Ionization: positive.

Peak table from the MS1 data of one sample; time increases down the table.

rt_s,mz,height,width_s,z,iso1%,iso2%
957,525.542,2.5e1,6,-,-,-
957,496.490,2.4e1,5,-,-,-
957,523.515,1.9e1,2,-,-,-
957,165.995,1.7e1,12,-,-,-
957,696.641,1.4e1,4,-,-,-
957,557.600,8.1e0,3,-,-,-
957,501.432,5.1e0,5,-,-,-
957,614.569,3.2e1,10,-,-,-
957,555.587,2.7e1,4,-,-,-
957,520.503,2.4e1,9,-,-,-
957,695.688,1.6e1,4,-,-,-
958,635.634,3.0e1,6,-,-,-
958,668.681,1.8e1,6,-,-,-
958,744.724,1.0e1,4,-,-,-
958,113.963,5.5e0,3,-,-,-
958,644.624,3.4e1,5,-,-,-
958,560.530,3.1e1,6,-,-,-
958,619.616,2.6e1,6,-,-,-
958,569.586,2.0e1,4,-,-,-
958,613.674,1.0e1,6,-,-,-
958,721.613,7.1e0,6,-,-,-
959,546.509,2.3e1,4,-,-,-
959,692.711,2.1e1,4,-,-,-
959,506.477,1.9e1,4,-,-,-
959,657.622,1.7e1,4,-,-,-
959,136.024,1.3e1,5,-,-,-
959,406.343,3.0e1,10,-,-,-
959,638.679,3.0e1,6,-,-,-
959,579.591,2.9e1,3,-,-,-
959,539.560,2.0e1,3,-,-,-
959,702.682,1.8e1,4,-,-,-
960,588.563,3.2e1,5,-,-,-
960,651.683,2.1e1,3,-,-,-
960,468.462,1.4e1,3,-,-,-
960,157.097,1.1e1,5,-,-,-
960,453.804,1.0e1,3,-,-,-
960,548.525,3.6e1,15,-,-,-
960,607.605,3.5e1,7,-,-,-
960,624.660,3.2e1,6,-,-,-
960,413.281,2.4e1,9,-,-,-
